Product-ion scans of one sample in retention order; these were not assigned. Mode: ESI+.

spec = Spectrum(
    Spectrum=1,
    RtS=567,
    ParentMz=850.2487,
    peak_list=[(117.0897,15),(159.1191,15),(167.0548,14),(223.0603,32),(225.0455,29),(233.1683,11),(266.9971,12),(281.0514,18),(285.0086,40),(297.0788,13),(299.0620,42),(300.0614,16),(301.0596,15),(355.0680,91),(356.0705,16),(357.0653,22),(359.0283,42),(361.0307,14),(371.0992,100),(372.0977,17),(373.1006,12),(429.0919,14),(445.1207,29),(446.1175,27),(807.9886,22),(846.5736,15),(846.6215,13),(847.6353,10)]
)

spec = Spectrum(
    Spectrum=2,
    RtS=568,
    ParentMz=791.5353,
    peak_list=[(87.0395,7),(99.0796,8),(157.1228,7),(158.1304,8),(175.1317,3),(177.1180,4),(200.1206,3),(211.0889,6),(233.1731,5),(267.1785,4),(313.1997,5),(337.1095,7),(353.2197,4),(371.2480,4),(411.2182,3),(438.2920,3),(747.4909,8),(753.8013,4),(769.0401,4),(769.5308,6),(787.5699,4),(788.5384,8),(788.7148,3),(788.9880,4),(789.0578,21),(789.4947,4),(789.5525,18),(791.5314,100)]
)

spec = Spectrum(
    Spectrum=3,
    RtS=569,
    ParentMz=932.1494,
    peak_list=[(115.0735,5),(117.0899,7),(175.1286,3),(272.1778,4),(291.2209,2),(447.2959,4),(503.3149,2),(563.3715,2),(737.5019,2),(738.5107,2),(764.1948,2),(779.5040,3),(795.5768,2),(853.6116,2),(880.2774,2),(880.6187,4),(880.9515,2),(908.6328,2),(928.1685,4),(928.5901,2),(928.6531,3),(929.1760,16),(929.6599,20),(929.8812,2),(930.1317,3),(930.1784,9),(930.6296,25),(932.1451,100)]
)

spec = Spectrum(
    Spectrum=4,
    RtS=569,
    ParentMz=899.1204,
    peak_list=[(87.0432,63),(99.0759,17),(175.1336,14),(229.1405,17),(233.1720,12),(290.7308,13),(319.2177,13),(389.2574,17),(457.2773,14),(505.3374,16),(563.3729,17),(679.4545,20),(727.4993,16),(737.5010,20),(777.5474,13),(841.5790,23),(841.8992,13),(842.2409,15),(850.5724,15),(853.6027,13),(878.5889,49),(879.0840,32),(879.5807,25),(895.5874,19),(896.1238,14),(896.6413,22),(897.1459,27),(899.1238,100)]
)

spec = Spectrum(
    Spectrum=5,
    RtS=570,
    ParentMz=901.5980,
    peak_list=[(87.0410,21),(117.0924,4),(203.1243,2),(235.1611,2),(258.1605,3),(291.2086,2),(320.2193,2),(359.2071,2),(429.2849,3),(533.3290,2),(587.5172,2),(591.3613,2),(737.5024,2),(765.4997,2),(815.0419,2),(816.0983,2),(841.9041,2),(853.5737,3),(878.5919,9),(879.1003,13),(879.5987,5),(897.6376,6),(898.3008,2),(898.9373,3),(899.1218,16),(899.6187,26),(900.0457,2),(901.5975,100)]
)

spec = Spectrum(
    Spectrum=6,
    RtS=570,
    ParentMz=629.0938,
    peak_list=[(101.0937,3),(117.0870,3),(137.1286,3),(175.1336,6),(186.1248,7),(215.1447,6),(233.1721,3),(234.1867,3),(244.1623,5),(247.1571,4),(247.8288,4),(248.1629,3),(352.2293,3),(371.2508,3),(389.2579,4),(496.3251,4),(589.9802,3),(625.5020,6),(626.4896,6),(627.5045,4),(629.0944,100)]
)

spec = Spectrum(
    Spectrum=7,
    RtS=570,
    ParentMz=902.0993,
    peak_list=[(81.0285,3),(87.0425,15),(115.0754,2),(175.1328,1),(203.1265,4),(229.1500,2),(261.1677,2),(273.1908,1),(337.1053,2),(737.5132,2),(842.9352,1),(849.5660,2),(850.0740,2),(878.5923,6),(879.0959,8),(879.5926,7),(880.0807,2),(898.1388,1),(898.9413,2),(899.1213,23),(899.2919,2),(899.3944,2),(899.6255,23),(900.0389,1),(900.1312,19),(900.2270,2),(900.2994,2),(902.1025,100)]
)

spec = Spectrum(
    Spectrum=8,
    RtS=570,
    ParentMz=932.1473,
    peak_list=[(87.0416,2),(115.0749,2),(117.0892,3),(175.1324,3),(244.1671,3),(302.2111,1),(331.2086,1),(337.1101,2),(371.2355,2),(387.2209,1),(447.2917,2),(505.3274,2),(621.4199,2),(679.4590,2),(737.4945,3),(795.5331,1),(880.2715,2),(880.9437,2),(911.6471,1),(928.1367,1),(928.1808,2),(929.1630,21),(929.6732,17),(929.8769,1),(930.1713,10),(930.2980,2),(930.6418,13),(932.1500,100)]
)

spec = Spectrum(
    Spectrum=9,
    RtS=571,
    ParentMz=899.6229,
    peak_list=[(81.0289,10),(87.0422,75),(101.0904,6),(117.0893,6),(159.0374,5),(175.1371,7),(203.1254,17),(337.0982,5),(341.1960,7),(429.2725,6),(573.8970,6),(587.5469,6),(641.4330,6),(649.4071,6),(815.0627,8),(841.5889,18),(841.9152,6),(842.2918,8),(842.5783,11),(849.5792,10),(863.5624,7),(878.5954,35),(879.1064,37),(879.5928,15),(896.6494,15),(897.1589,17),(897.6558,22),(899.6194,100)]
)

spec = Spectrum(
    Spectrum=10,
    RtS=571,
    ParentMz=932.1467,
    peak_list=[(81.0304,2),(87.0423,2),(115.0737,2),(175.1316,3),(186.1250,2),(233.1745,1),(389.2479,1),(429.2829,1),(447.2901,1),(505.3488,1),(563.3773,1),(621.4150,2),(679.4653,2),(737.5038,2),(738.5054,2),(795.5386,2),(853.5835,1),(880.2768,1),(880.6112,1),(911.6431,1),(921.1442,1),(928.1664,2),(928.6246,1),(928.6712,2),(929.1683,19),(929.6710,21),(930.1696,15),(932.1484,100)]
)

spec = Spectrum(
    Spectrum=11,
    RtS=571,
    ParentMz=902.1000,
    peak_list=[(81.0299,4),(87.0425,16),(117.0913,4),(203.1250,5),(261.1742,2),(287.1891,2),(302.2106,2),(345.2208,2),(371.2422,2),(417.2497,2),(649.4142,3),(765.4991,2),(841.9412,2),(850.5942,2),(855.5908,2),(878.5989,9),(879.0933,14),(879.6028,10),(880.0966,2),(881.1057,2),(897.6614,2),(898.6448,2),(899.1209,23),(899.2650,3),(899.6193,24),(900.1309,16),(900.2996,2),(902.1017,100)]
)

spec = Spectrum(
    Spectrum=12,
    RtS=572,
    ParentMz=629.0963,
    peak_list=[(81.0293,8),(99.0796,5),(115.0751,2),(117.0887,8),(157.1047,2),(175.1337,4),(186.1219,5),(215.1446,7),(233.1752,4),(244.1670,2),(247.8280,4),(248.1682,4),(267.1777,5),(273.1824,2),(305.8697,3),(331.2285,2),(389.2501,2),(409.2644,3),(438.8084,2),(447.2911,3),(525.3640,2),(563.3793,3),(625.4261,2),(625.5002,7),(626.5075,4),(627.4478,3),(627.4987,2),(629.0959,100)]
)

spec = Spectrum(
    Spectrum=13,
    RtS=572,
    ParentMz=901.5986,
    peak_list=[(81.0298,2),(87.0423,16),(88.0458,2),(157.1209,1),(185.1142,2),(186.1221,1),(203.1277,2),(233.1718,2),(261.1679,1),(319.2123,1),(337.1002,2),(389.2582,1),(475.2862,2),(841.9094,3),(842.2726,1),(849.5582,1),(850.0755,1),(878.5967,11),(879.0971,8),(879.5963,6),(880.1025,2),(897.8786,1),(898.6543,2),(898.9779,2),(899.1216,32),(899.4813,2),(899.6202,26),(901.5985,100)]
)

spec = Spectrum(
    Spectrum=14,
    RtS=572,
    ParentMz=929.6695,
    peak_list=[(81.0281,9),(99.0820,9),(117.0896,15),(157.1234,6),(175.1368,16),(233.1733,10),(255.1529,6),(360.2516,6),(389.2450,9),(505.3376,17),(563.3734,20),(621.4172,19),(679.4556,11),(680.4579,9),(737.5028,12),(738.5154,8),(793.5158,6),(795.5485,16),(844.5699,8),(853.5784,9),(854.5787,15),(911.6146,10),(920.6646,7),(921.1530,6),(926.6943,8),(927.1939,8),(928.1497,21),(929.6725,100)]
)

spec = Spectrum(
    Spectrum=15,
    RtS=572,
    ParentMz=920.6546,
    peak_list=[(99.0797,27),(117.0900,100),(157.1185,32),(175.1310,85),(186.1232,43),(215.1434,73),(233.1726,53),(234.1751,28),(244.1649,99),(273.1876,73),(291.2189,58),(302.2096,78),(331.2246,48),(389.2548,50),(505.3316,36),(563.3676,40),(565.9636,49),(621.4196,44),(677.9722,38),(679.4581,52),(737.4968,32),(789.9924,45),(795.5554,33),(853.5814,41),(916.6143,42),(917.1235,75),(917.6322,49),(918.6482,31)]
)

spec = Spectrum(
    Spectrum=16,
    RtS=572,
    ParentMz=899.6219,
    peak_list=[(81.0308,10),(87.0414,46),(115.0742,7),(117.0868,5),(145.0847,10),(203.1252,16),(229.1380,6),(255.1565,7),(399.2414,5),(417.2568,5),(533.3343,5),(573.3749,8),(765.4850,5),(824.5414,5),(841.5795,6),(841.9055,7),(842.5818,8),(849.5801,5),(855.5848,6),(878.5952,28),(879.1038,26),(879.6050,14),(895.6059,5),(896.1078,5),(896.6475,28),(897.1430,17),(897.6500,6),(899.6220,100)]
)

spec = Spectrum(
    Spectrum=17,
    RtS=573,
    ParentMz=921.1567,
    peak_list=[(99.0799,23),(101.0943,32),(115.0744,17),(117.0900,100),(157.1203,19),(175.1314,36),(186.1219,22),(215.1430,30),(233.1743,36),(244.1644,41),(270.7106,18),(273.1851,47),(291.2151,17),(302.2076,28),(302.7069,17),(331.2275,28),(389.2683,20),(447.3006,25),(505.3404,20),(563.3823,16),(621.4274,17),(677.9824,17),(679.4678,24),(737.5174,20),(789.9861,20),(916.6243,19),(917.1134,23),(917.6293,15)]
)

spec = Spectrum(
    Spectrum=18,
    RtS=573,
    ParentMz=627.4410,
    peak_list=[(81.0296,33),(99.0793,30),(101.0930,15),(117.0891,50),(157.1217,17),(175.1310,33),(186.1237,35),(206.1374,17),(215.1411,29),(233.1744,21),(244.1693,18),(247.8280,43),(267.1694,26),(286.8559,15),(302.2099,28),(331.2072,24),(344.9007,18),(351.2272,16),(389.2558,30),(409.2680,14),(438.7872,18),(445.2689,29),(447.2975,39),(467.2993,22),(505.3342,17),(563.3740,22),(625.5022,100),(627.4387,35)]
)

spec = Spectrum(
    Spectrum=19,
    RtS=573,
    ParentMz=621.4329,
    peak_list=[(81.0324,37),(87.0413,16),(117.0892,81),(157.1011,17),(175.1299,29),(186.1282,32),(215.1501,23),(227.2016,17),(233.1728,44),(244.1611,16),(247.8327,56),(248.1647,38),(267.1762,36),(305.8778,18),(313.2010,20),(351.2251,23),(379.2483,21),(380.2508,27),(390.2527,22),(409.2662,35),(438.2904,29),(447.2943,54),(467.3132,18),(525.8687,21),(603.4093,21),(618.4113,24),(619.3619,100),(619.4404,53)]
)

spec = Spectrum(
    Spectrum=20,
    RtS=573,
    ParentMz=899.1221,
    peak_list=[(81.0280,24),(87.0425,88),(117.0908,11),(145.0850,20),(197.1131,11),(200.1196,15),(203.1262,24),(233.1677,10),(283.1579,11),(313.2006,10),(344.3937,11),(735.4919,10),(816.0724,10),(840.5881,9),(841.9294,13),(842.2493,21),(842.5831,23),(850.0780,16),(878.6011,42),(879.0956,44),(879.5964,37),(894.6075,10),(895.1324,9),(895.6052,13),(896.6407,25),(897.1604,31),(897.3223,10),(899.1183,100)]
)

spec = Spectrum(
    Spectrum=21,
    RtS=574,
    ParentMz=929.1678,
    peak_list=[(87.0421,5),(99.0774,6),(117.0892,12),(175.1328,9),(233.1718,5),(302.2042,5),(360.2509,4),(389.2518,4),(447.2939,9),(505.3318,5),(506.3336,4),(563.3845,8),(564.3830,5),(621.4166,11),(622.4265,4),(677.4393,4),(679.4577,9),(680.4639,5),(737.4993,11),(738.4989,4),(795.5469,11),(796.5484,5),(853.5787,7),(920.6383,4),(921.1589,4),(926.6835,11),(927.1848,11),(929.1681,100)]
)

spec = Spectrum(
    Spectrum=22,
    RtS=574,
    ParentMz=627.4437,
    peak_list=[(81.0298,28),(99.0795,30),(115.0759,23),(117.0905,79),(157.1018,19),(175.1293,28),(186.1230,50),(215.1419,43),(244.1684,44),(248.1645,25),(267.1714,25),(273.1868,34),(305.8667,23),(313.1985,20),(351.7292,23),(380.2461,20),(389.2469,42),(409.2607,28),(438.2934,21),(438.7924,23),(505.3334,24),(525.3521,27),(563.3698,19),(621.4182,28),(622.4260,20),(625.5021,100),(627.4456,23)]
)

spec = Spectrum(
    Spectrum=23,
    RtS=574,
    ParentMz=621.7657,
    peak_list=[(81.0298,34),(117.0898,85),(157.1160,29),(175.1315,26),(186.1236,51),(215.1447,43),(227.1982,18),(233.1746,56),(244.1672,30),(247.8294,27),(248.1692,21),(273.1843,34),(325.2199,22),(380.2423,33),(389.2563,33),(438.2834,29),(445.2776,18),(447.2887,57),(467.3055,27),(496.3325,31),(496.8386,19),(505.3323,41),(563.3791,23),(573.3818,21),(574.3926,21),(619.3171,32),(619.3678,100),(619.4439,39)]
)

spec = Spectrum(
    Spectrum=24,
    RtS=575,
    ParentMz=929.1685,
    peak_list=[(87.0431,5),(101.0938,7),(117.0880,11),(175.1302,5),(215.1446,4),(233.1689,4),(244.1647,4),(255.1532,4),(331.2311,3),(389.2526,4),(447.2909,11),(505.3306,9),(563.3721,5),(621.4211,9),(679.4616,15),(680.4623,5),(737.5057,11),(738.5043,6),(795.5441,9),(796.5402,4),(853.5939,5),(854.5942,4),(920.6522,5),(921.6564,4),(926.6855,8),(927.1284,4),(927.1953,10),(929.1701,100)]
)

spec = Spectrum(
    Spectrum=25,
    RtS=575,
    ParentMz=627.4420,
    peak_list=[(81.0292,43),(99.0784,30),(117.0902,75),(157.1156,24),(175.1293,46),(186.1229,38),(206.1437,25),(215.1504,35),(233.1745,45),(244.1636,49),(247.8280,60),(248.1657,31),(267.1783,100),(286.8556,39),(305.8686,34),(331.2218,32),(363.9170,22),(389.2475,26),(438.2835,37),(445.2810,25),(447.2867,44),(448.2963,24),(505.3303,59),(525.3481,37),(563.3686,67),(621.4235,44),(625.4976,89)]
)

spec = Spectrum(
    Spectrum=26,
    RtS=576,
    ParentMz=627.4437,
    peak_list=[(81.0298,32),(87.0417,26),(117.0900,76),(157.1183,22),(175.1302,55),(186.1222,65),(215.1436,51),(233.1763,24),(244.1634,21),(247.8261,72),(248.1708,25),(267.1798,49),(273.1901,23),(302.2074,35),(305.8706,34),(306.1997,20),(313.1949,21),(325.2187,26),(389.2508,37),(390.2553,22),(429.2773,31),(447.2901,37),(505.3253,22),(563.3751,37),(621.4176,23),(625.3908,35),(625.5003,100),(627.4415,26)]
)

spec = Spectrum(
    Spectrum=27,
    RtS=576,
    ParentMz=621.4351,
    peak_list=[(81.0294,15),(99.0821,15),(101.0947,15),(117.0904,52),(186.1240,21),(215.1493,25),(233.1729,20),(244.1677,19),(247.8295,44),(248.1629,13),(267.1773,23),(273.1864,24),(351.2212,14),(371.2393,15),(389.2611,30),(409.2722,14),(438.2917,22),(447.2999,29),(467.3090,22),(467.8130,14),(496.3276,24),(505.3343,31),(554.3698,14),(563.3783,21),(603.4036,19),(618.4034,21),(619.3658,100),(619.4387,42)]
)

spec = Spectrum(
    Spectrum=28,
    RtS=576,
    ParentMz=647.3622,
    peak_list=[(101.0690,5),(117.0893,5),(158.9608,3),(227.2089,3),(236.9493,4),(247.1556,3),(337.0404,6),(337.1031,100),(338.1165,6),(481.2427,3),(630.1128,3),(643.9612,3),(645.4971,6),(647.3624,63)]
)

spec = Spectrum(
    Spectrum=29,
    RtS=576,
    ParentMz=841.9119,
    peak_list=[(81.0292,3),(87.0434,8),(100.0808,3),(101.0944,4),(175.1333,3),(215.1712,4),(273.1837,3),(325.8831,4),(337.1012,4),(380.7408,5),(447.2858,7),(496.3348,4),(554.8605,4),(612.4274,4),(621.4247,7),(670.4521,5),(679.4598,4),(783.8759,5),(795.5354,9),(796.5314,4),(838.3201,4),(839.5671,5),(839.6111,4),(839.6688,4),(839.7433,4),(839.9343,18),(840.2642,26),(841.9191,100)]
)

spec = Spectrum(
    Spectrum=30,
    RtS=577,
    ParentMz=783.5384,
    peak_list=[(81.0307,6),(87.0401,8),(99.0812,10),(101.0933,10),(157.1241,5),(175.1348,5),(186.1188,6),(215.1550,8),(233.1713,8),(261.1717,7),(371.2356,5),(583.4099,6),(621.4103,6),(680.4744,9),(737.4939,9),(759.5435,5),(771.3962,6),(779.5205,13),(780.2410,5),(781.2129,14),(781.5369,34),(781.6108,5),(781.8936,10),(783.5375,100)]
)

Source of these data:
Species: Homo sapiens
Mass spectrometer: maXis
Sample: material: feces
Study: Danone fermentation study
Keywords: fecal, fermentation, fermented foods
MassIVE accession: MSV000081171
